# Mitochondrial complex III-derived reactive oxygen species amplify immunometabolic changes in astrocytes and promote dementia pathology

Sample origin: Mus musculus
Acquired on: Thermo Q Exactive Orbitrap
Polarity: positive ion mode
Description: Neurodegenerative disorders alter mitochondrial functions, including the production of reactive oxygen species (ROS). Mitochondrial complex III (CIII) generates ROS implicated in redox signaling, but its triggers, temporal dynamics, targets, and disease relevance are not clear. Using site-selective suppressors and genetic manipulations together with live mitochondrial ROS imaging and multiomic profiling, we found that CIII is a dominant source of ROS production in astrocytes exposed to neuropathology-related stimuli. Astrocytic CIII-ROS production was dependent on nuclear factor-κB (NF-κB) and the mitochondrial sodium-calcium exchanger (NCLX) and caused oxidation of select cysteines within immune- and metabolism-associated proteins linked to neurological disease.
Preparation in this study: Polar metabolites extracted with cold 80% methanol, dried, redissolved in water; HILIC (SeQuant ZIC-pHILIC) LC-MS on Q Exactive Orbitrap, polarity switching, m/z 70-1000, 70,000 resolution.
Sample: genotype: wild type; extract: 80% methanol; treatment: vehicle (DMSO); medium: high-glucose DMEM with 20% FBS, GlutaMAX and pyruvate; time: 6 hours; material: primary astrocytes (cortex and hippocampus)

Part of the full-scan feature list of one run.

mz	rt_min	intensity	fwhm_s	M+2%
280.099	8.21	1.1e5	22	-
343.083	8.21	7.3e4	23	-
322.109	8.23	1.8e5	21	-
423.107	8.23	7.5e4	12	-
323.093	8.23	6.4e4	21	-
364.119	8.23	5.8e4	20	-
420.143	8.23	5.5e4	13	-
222.108	8.25	1.4e5	15	-
361.119	8.25	1.3e5	16	-
175.119	8.25	1.0e5	18	-
368.078	8.25	7.2e4	22	-
118.094	8.25	6.3e4	17	-
136.043	8.25	5.9e4	12	-
309.145	8.25	5.8e4	9	-
522.163	8.25	4.3e4	17	-
385.094	8.25	4.1e4	21	-
377.125	8.25	4.0e4	6	-
320.143	8.27	2.3e5	13	-
260.097	8.27	2.0e5	13	12
162.050	8.27	1.4e5	15	-
339.137	8.27	1.3e5	15	-
399.145	8.27	1.3e5	13	39
474.214	8.27	1.2e5	10	-
478.185	8.27	1.1e5	12	-
375.145	8.27	1.1e5	12	-
96.081	8.27	1.1e5	15	-
421.127	8.27	1.0e5	17	38
116.065	8.27	9.6e4	11	-
245.149	8.27	9.3e4	16	-
418.177	8.27	9.0e4	11	-
341.104	8.27	8.8e4	20	-
535.243	8.27	7.5e4	9	-
270.148	8.27	7.2e4	23	-
630.341	8.27	6.7e4	10	-
385.198	8.27	5.9e4	7	-
538.193	8.27	5.7e4	11	-
187.108	8.27	5.2e4	15	-
326.658	8.27	4.3e4	7	-
244.129	8.27	4.1e4	10	-
298.161	8.29	4.3e5	11	14
222.059	8.29	2.4e5	18	-
396.195	8.29	1.9e5	10	-
396.182	8.29	1.2e5	9	-
263.135	8.29	1.2e5	15	-
347.172	8.29	1.1e5	10	-
397.182	8.29	1.1e5	9	-
395.675	8.29	9.7e4	9	-
282.079	8.29	6.2e4	20	-
432.203	8.29	5.3e4	10	-
224.056	8.29	5.1e4	13	-
476.212	8.29	5.0e4	9	-
513.261	8.29	4.9e4	6	-
476.193	8.29	4.7e4	10	-
322.140	8.29	4.2e4	10	-
540.194	8.29	3.9e4	10	-
372.197	8.31	3.1e5	10	12
200.076	8.31	2.9e5	15	14
234.077	8.31	1.9e5	16	-
456.203	8.31	1.1e5	11	-
395.173	8.31	8.9e4	7	-
250.050	8.31	7.2e4	17	-
384.190	8.31	5.6e4	5	-
401.125	8.31	5.5e4	12	-
348.171	8.31	5.3e4	9	-
379.116	8.31	5.1e4	13	-
228.232	8.31	4.3e4	97	-
788.614	8.31	4.0e4	64	-
223.059	8.31	3.9e4	14	-
156.102	8.33	2.8e5	13	-
118.092	8.33	2.5e5	12	-
198.087	8.33	2.4e5	14	-
394.179	8.33	1.8e5	11	-
244.078	8.33	1.4e5	17	-
218.087	8.33	7.9e4	17	-
628.325	8.33	7.7e4	6	-
119.093	8.33	6.7e4	15	-
327.158	8.33	6.1e4	12	-
346.665	8.33	5.3e4	9	-
533.227	8.33	4.9e4	9	-
392.163	8.33	4.4e4	7	-
116.063	8.33	4.3e4	17	-
475.215	8.33	4.2e4	10	-
160.034	8.33	4.2e4	11	-
266.059	8.33	4.1e4	18	-
476.170	8.33	4.0e4	9	-
255.118	8.33	3.8e4	12	-
296.145	8.35	1.4e5	11	-
118.093	8.35	1.2e5	15	-
370.182	8.35	8.4e4	10	-
346.164	8.35	5.7e4	9	-
416.161	8.35	5.2e4	12	-
279.058	8.35	5.0e4	21	-
324.088	8.35	4.4e4	21	-
398.162	8.35	4.3e4	11	-
762.591	8.35	4.2e4	41	-
282.096	8.35	4.1e4	18	-
315.139	8.37	2.3e5	12	15
157.097	8.37	1.8e5	15	-
219.097	8.37	1.3e5	16	-
198.061	8.37	1.3e5	14	-
160.097	8.37	1.1e5	15	-
164.092	8.37	6.3e4	14	-
472.198	8.37	5.2e4	10	-
324.106	8.37	4.8e4	22	-
95.044	8.37	4.8e4	35	-
454.187	8.37	4.6e4	10	-
325.072	8.37	4.2e4	20	-
396.174	8.37	3.9e4	5	-
241.079	8.37	3.9e4	9	-
216.071	8.37	3.9e4	14	-
74.096	8.39	3.4e5	68	-
70.065	8.39	2.9e5	12	-
181.028	8.39	2.6e5	161	-
241.154	8.39	1.7e5	20	-
337.121	8.39	8.7e4	11	-
192.074	8.39	7.7e4	15	-
252.082	8.39	5.7e4	22	-
318.127	8.39	5.5e4	10	-
237.196	8.39	5.2e4	15	-
171.089	8.39	3.8e4	16	-
116.066	8.41	2.3e5	12	-
261.069	8.41	1.5e5	14	-
168.076	8.41	4.8e4	20	-
258.082	8.41	4.4e4	12	-
165.044	8.43	1.7e5	44	-
286.033	8.43	1.3e5	24	-
364.070	8.43	1.3e5	28	26
242.062	8.43	5.3e4	14	-
322.059	8.43	4.8e4	15	-
302.046	8.43	4.0e4	10	-
129.102	8.43	4.0e4	20	-
465.105	8.46	6.9e4	28	-
220.043	8.46	6.3e4	14	-
406.143	8.46	4.1e4	5	-
310.124	8.48	7.2e4	6	-
329.119	8.48	5.6e4	12	-
180.109	8.48	4.6e4	25	-
308.109	8.48	4.1e4	7	-
158.092	8.50	1.7e5	16	-
328.160	8.50	7.8e4	11	-
175.058	8.50	5.8e4	11	-
332.106	8.50	4.1e4	12	-
253.066	8.52	2.5e5	16	16
235.066	8.52	2.0e5	14	19
204.086	8.52	6.5e4	20	-
181.162	8.52	5.1e4	92	-
316.025	8.52	4.9e4	14	-
141.051	8.52	4.8e4	99	-
141.066	8.54	3.4e5	16	-
185.059	8.54	2.0e5	164	-
294.093	8.54	2.0e5	15	-
165.045	8.54	1.9e5	11	-
257.048	8.54	7.9e4	11	-
268.032	8.54	4.2e4	31	-
241.049	8.54	4.1e4	29	-
165.057	8.56	1.6e5	36	-
165.058	8.56	1.5e5	110	-
275.048	8.56	8.2e4	15	-
168.025	8.56	6.3e4	25	-
288.029	8.56	5.9e4	30	-
226.085	8.56	5.7e4	37	-
294.043	8.56	5.6e4	14	-
310.043	8.56	5.0e4	37	-
201.072	8.56	4.5e4	32	-
269.028	8.56	4.1e4	26	-
221.113	8.56	4.0e4	17	-
265.051	8.58	3.9e5	55	29
209.052	8.58	2.0e5	20	-
225.039	8.58	1.7e5	22	-
143.081	8.58	7.3e4	52	-
308.025	8.58	5.2e4	20	-
202.056	8.60	2.2e5	129	16
311.020	8.60	1.6e5	22	28
184.062	8.60	1.4e5	145	-
324.026	8.60	5.4e4	15	-
389.997	8.60	4.3e4	14	-
224.088	8.62	2.7e5	162	-
208.081	8.62	1.3e5	135	-
182.031	8.62	6.8e4	31	-
281.031	8.62	6.0e4	20	-
282.016	8.62	4.6e4	20	-
311.038	8.62	4.6e4	22	-
323.041	8.62	4.0e4	15	-
306.028	8.64	2.1e5	19	-
348.038	8.64	1.9e5	19	24
267.031	8.64	1.2e5	25	-
432.008	8.64	1.1e5	15	-
313.000	8.64	9.1e4	19	-
308.007	8.64	6.2e4	20	-
263.027	8.64	5.0e4	20	-
393.010	8.64	3.8e4	14	-
225.020	8.66	1.5e5	24	34
199.041	8.66	1.2e5	22	25
312.110	8.66	1.1e5	16	-
350.018	8.66	1.1e5	17	33
208.025	8.66	1.0e5	35	-
207.028	8.66	8.2e4	30	-
264.017	8.66	5.8e4	19	-
434.006	8.66	5.7e4	15	-
347.005	8.66	5.0e4	14	-
